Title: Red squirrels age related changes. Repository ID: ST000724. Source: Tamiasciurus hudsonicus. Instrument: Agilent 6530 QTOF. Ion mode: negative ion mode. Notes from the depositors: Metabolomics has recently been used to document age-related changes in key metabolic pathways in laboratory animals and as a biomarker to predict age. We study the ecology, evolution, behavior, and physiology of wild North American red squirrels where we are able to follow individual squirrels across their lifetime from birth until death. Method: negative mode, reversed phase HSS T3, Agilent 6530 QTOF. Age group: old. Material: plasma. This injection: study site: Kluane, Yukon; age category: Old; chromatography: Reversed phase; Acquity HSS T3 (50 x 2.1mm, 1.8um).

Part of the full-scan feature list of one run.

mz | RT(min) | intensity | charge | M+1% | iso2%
714.437 | 22.48 | 2.6e3 | - | - | -
828.480 | 22.48 | 2.5e3 | 1 | 54 | -
737.441 | 22.48 | 1.8e3 | - | - | -
524.337 | 22.49 | 6.6e3 | 1 | 53 | 20
796.461 | 22.49 | 6.1e3 | 1 | 52 | 37
870.510 | 22.49 | 4.5e3 | 1 | 54 | -
356.132 | 22.49 | 4.3e3 | - | - | -
353.202 | 22.49 | 3.7e3 | - | - | -
872.522 | 22.49 | 3.7e3 | - | - | -
852.490 | 22.49 | 3.6e3 | - | - | -
275.170 | 22.49 | 3.3e3 | - | - | -
908.545 | 22.49 | 3.3e3 | 1 | 61 | -
720.427 | 22.49 | 3.1e3 | - | - | -
375.134 | 22.49 | 3.0e3 | - | - | -
746.433 | 22.49 | 2.7e3 | - | - | -
715.446 | 22.49 | 2.6e3 | - | - | -
809.442 | 22.49 | 2.2e3 | - | - | -
924.538 | 22.49 | 1.9e3 | - | - | -
928.523 | 22.49 | 1.9e3 | 1 | 69 | -
801.450 | 22.49 | 1.9e3 | - | - | -
669.430 | 22.49 | 1.8e3 | - | - | -
649.414 | 22.49 | 1.8e3 | - | - | -
405.298 | 22.49 | 1.8e3 | - | - | -
744.417 | 22.49 | 1.7e3 | - | - | -
134.866 | 22.49 | 1.7e3 | - | - | -
650.402 | 22.50 | 1.0e4 | 1 | 54 | -
752.437 | 22.50 | 8.2e3 | 1 | 46 | 43
573.492 | 22.50 | 5.7e3 | 1 | 44 | -
559.476 | 22.50 | 5.2e3 | 1 | 45 | 18
538.335 | 22.50 | 3.9e3 | - | - | -
582.359 | 22.50 | 3.8e3 | - | - | -
732.414 | 22.50 | 3.8e3 | 1 | 48 | -
678.400 | 22.50 | 3.1e3 | - | - | -
746.428 | 22.50 | 3.0e3 | - | - | -
811.469 | 22.50 | 2.8e3 | - | - | -
892.526 | 22.50 | 2.7e3 | - | - | -
719.433 | 22.50 | 2.7e3 | - | - | -
583.361 | 22.50 | 2.5e3 | - | - | -
786.451 | 22.50 | 2.3e3 | 1 | 51 | -
826.476 | 22.50 | 2.2e3 | - | - | -
706.412 | 22.50 | 2.1e3 | - | - | -
744.429 | 22.50 | 2.0e3 | - | - | -
344.281 | 22.50 | 2.0e3 | - | - | -
677.403 | 22.50 | 2.0e3 | - | - | -
856.484 | 22.50 | 1.9e3 | - | - | -
803.460 | 22.50 | 1.8e3 | - | - | -
539.347 | 22.50 | 1.8e3 | - | - | -
844.483 | 22.50 | 1.8e3 | - | - | -
755.459 | 22.50 | 1.7e3 | - | - | -
846.497 | 22.50 | 1.7e3 | - | - | -
750.455 | 22.51 | 6.5e3 | 1 | 47 | -
710.424 | 22.51 | 6.1e3 | 1 | 72 | -
616.363 | 22.51 | 5.0e3 | 1 | 40 | -
736.546 | 22.51 | 3.7e3 | - | - | -
676.390 | 22.51 | 3.2e3 | - | - | -
882.507 | 22.51 | 2.2e3 | 1 | 57 | -
725.460 | 22.51 | 2.2e3 | - | - | -
436.285 | 22.52 | 8.3e3 | - | - | -
413.264 | 22.52 | 2.8e3 | - | - | -
469.344 | 22.52 | 2.5e3 | - | - | -
662.399 | 22.52 | 2.1e3 | 1 | 63 | -
612.316 | 22.52 | 2.0e3 | - | - | -
626.284 | 22.52 | 1.9e3 | - | - | -
593.280 | 22.52 | 1.7e3 | - | - | -
415.284 | 22.52 | 8.3e3 | 1 | 30 | -
439.341 | 22.52 | 6.0e3 | 1 | 28 | -
668.383 | 22.52 | 5.0e3 | - | - | -
723.460 | 22.52 | 3.8e3 | - | - | -
820.498 | 22.52 | 3.7e3 | - | - | -
494.329 | 22.52 | 3.6e3 | - | - | -
640.296 | 22.52 | 2.9e3 | - | - | -
466.297 | 22.53 | 9.6e3 | - | - | -
850.525 | 22.53 | 4.2e3 | 1 | 55 | -
914.534 | 22.53 | 2.5e3 | - | - | -
864.511 | 22.53 | 2.3e3 | - | - | -
758.426 | 22.53 | 2.0e3 | 1 | 58 | -
846.478 | 22.53 | 1.7e3 | - | - | -
468.333 | 22.53 | 1.7e3 | - | - | -
690.399 | 22.54 | 1.0e4 | 1 | 44 | -
853.483 | 22.54 | 6.8e3 | 1 | 66 | 26
843.460 | 22.54 | 5.8e3 | 1 | 58 | -
906.533 | 22.54 | 5.7e3 | 1 | 52 | -
890.525 | 22.54 | 4.4e3 | - | - | -
794.452 | 22.54 | 3.8e3 | 1 | 55 | -
715.450 | 22.54 | 2.6e3 | - | - | -
303.230 | 22.54 | 1.9e3 | - | - | -
836.487 | 22.54 | 1.8e3 | - | - | -
449.326 | 22.55 | 1.0e4 | 1 | 29 | -
680.406 | 22.55 | 7.4e3 | 1 | 40 | -
888.528 | 22.55 | 7.3e3 | - | - | -
834.476 | 22.55 | 4.4e3 | - | - | -
863.554 | 22.55 | 3.5e3 | - | - | -
516.323 | 22.55 | 2.9e3 | - | - | -
818.466 | 22.55 | 2.6e3 | 1 | 52 | -
896.509 | 22.55 | 2.1e3 | - | - | -
912.521 | 22.55 | 2.1e3 | - | - | -
406.146 | 22.55 | 2.0e3 | - | - | -
409.295 | 22.55 | 1.9e3 | - | - | -
686.402 | 22.55 | 1.6e3 | - | - | -
684.406 | 22.56 | 7.4e3 | - | - | -
778.451 | 22.56 | 6.5e3 | 1 | 49 | 53
441.322 | 22.56 | 6.0e3 | 1 | 26 | -
582.336 | 22.56 | 5.8e3 | 1 | 37 | 45
760.434 | 22.56 | 4.2e3 | 1 | 41 | 67
721.446 | 22.56 | 4.1e3 | - | - | -
325.273 | 22.56 | 3.9e3 | - | - | -
706.406 | 22.56 | 3.8e3 | - | - | -
826.478 | 22.56 | 3.7e3 | 1 | 52 | -
327.274 | 22.56 | 3.6e3 | - | - | -
810.471 | 22.56 | 3.5e3 | - | - | -
824.462 | 22.56 | 3.2e3 | - | - | -
459.312 | 22.56 | 3.0e3 | 1 | 39 | -
922.537 | 22.56 | 2.8e3 | - | - | -
756.435 | 22.56 | 2.5e3 | - | - | -
601.415 | 22.56 | 2.3e3 | - | - | -
858.501 | 22.56 | 2.3e3 | - | - | -
880.500 | 22.56 | 2.2e3 | - | - | -
832.472 | 22.56 | 2.2e3 | - | - | -
749.441 | 22.56 | 2.2e3 | - | - | -
838.473 | 22.56 | 2.1e3 | - | - | -
784.451 | 22.56 | 2.1e3 | - | - | -
674.391 | 22.56 | 1.9e3 | - | - | -
808.451 | 22.57 | 6.2e3 | 1 | 45 | -
361.274 | 22.57 | 4.8e3 | 1 | 27 | -
776.442 | 22.57 | 3.7e3 | - | - | -
504.310 | 22.57 | 3.3e3 | - | - | -
802.460 | 22.57 | 3.2e3 | - | - | -
840.484 | 22.57 | 3.0e3 | 1 | 63 | -
806.461 | 22.57 | 2.8e3 | - | - | -
438.306 | 22.57 | 2.6e3 | - | - | -
768.440 | 22.57 | 2.5e3 | - | - | -
800.457 | 22.57 | 2.2e3 | - | - | -
700.402 | 22.57 | 2.1e3 | - | - | -
898.519 | 22.57 | 2.1e3 | - | - | -
848.488 | 22.57 | 2.0e3 | - | - | -
661.378 | 22.57 | 1.9e3 | - | - | -
790.452 | 22.58 | 9.8e3 | 1 | 42 | 49
770.445 | 22.58 | 7.5e3 | 1 | 48 | 42
377.144 | 22.58 | 5.8e3 | 1 | 40 | -
702.407 | 22.58 | 5.4e3 | 1 | 41 | 65
730.419 | 22.58 | 5.1e3 | 1 | 52 | -
972.652 | 22.58 | 4.4e3 | 1 | 68 | -
652.386 | 22.58 | 4.2e3 | - | - | -
816.465 | 22.58 | 3.8e3 | 1 | 49 | -
824.572 | 22.58 | 3.8e3 | - | - | -
736.428 | 22.58 | 2.9e3 | 1 | 62 | -
782.451 | 22.58 | 2.8e3 | - | - | -
656.408 | 22.58 | 2.4e3 | - | - | -
457.286 | 22.58 | 2.3e3 | - | - | -
337.164 | 22.58 | 2.2e3 | - | - | -
954.649 | 22.58 | 2.1e3 | 1 | 70 | -
822.473 | 22.58 | 2.1e3 | - | - | -
902.520 | 22.58 | 2.0e3 | - | - | -
315.193 | 22.58 | 1.9e3 | - | - | -
668.396 | 22.58 | 1.8e3 | - | - | -
396.117 | 22.58 | 1.7e3 | - | - | -
662.393 | 22.58 | 1.7e3 | - | - | -
638.367 | 22.58 | 9.1e3 | - | - | -
313.188 | 22.58 | 7.9e3 | - | - | -
657.373 | 22.58 | 7.0e3 | - | - | -
676.413 | 22.58 | 4.1e3 | 1 | 48 | -
265.217 | 22.58 | 3.3e3 | - | - | -
893.574 | 22.58 | 3.2e3 | - | - | -
335.177 | 22.58 | 3.1e3 | - | - | -
425.148 | 22.58 | 3.0e3 | - | - | -
739.438 | 22.58 | 2.9e3 | - | - | -
413.190 | 22.58 | 2.8e3 | - | - | -
645.409 | 22.58 | 2.5e3 | - | - | -
953.660 | 22.58 | 2.3e3 | - | - | -
878.537 | 22.58 | 2.3e3 | - | - | -
860.503 | 22.58 | 2.2e3 | - | - | -
653.407 | 22.58 | 2.1e3 | - | - | -
783.467 | 22.58 | 1.8e3 | - | - | -
697.397 | 22.58 | 1.7e3 | - | - | -
876.554 | 22.59 | 8.2e3 | 1 | 52 | -
450.172 | 22.59 | 4.8e3 | 1 | 37 | -
659.372 | 22.59 | 3.6e3 | - | - | -
464.152 | 22.59 | 1.8e3 | - | - | -
785.482 | 22.60 | 5.1e3 | 1 | 71 | 66
784.459 | 22.60 | 2.7e3 | - | - | -
835.518 | 22.60 | 2.3e3 | - | - | -
491.365 | 22.60 | 2.0e3 | - | - | -
793.462 | 22.60 | 1.8e3 | - | - | -
462.300 | 22.61 | 1.0e4 | - | - | -
297.243 | 22.61 | 7.7e3 | 1 | 21 | -
508.343 | 22.61 | 3.7e3 | 1 | 51 | -
640.293 | 22.61 | 2.1e3 | - | - | -
593.280 | 22.61 | 1.9e3 | - | - | -
776.576 | 22.62 | 4.7e3 | 1 | 50 | -
580.364 | 22.62 | 4.2e3 | 1 | 35 | -
909.556 | 22.62 | 1.7e3 | - | - | -
716.419 | 22.63 | 9.6e3 | 1 | 45 | 43
708.415 | 22.63 | 8.8e3 | 1 | 41 | -
728.436 | 22.63 | 8.1e3 | 1 | 40 | -
696.411 | 22.63 | 5.5e3 | - | - | -
678.402 | 22.63 | 4.7e3 | 1 | 43 | -
473.326 | 22.63 | 3.9e3 | 1 | 32 | -
748.439 | 22.63 | 3.7e3 | - | - | -
714.413 | 22.63 | 3.0e3 | - | - | -
609.370 | 22.63 | 2.9e3 | - | - | -
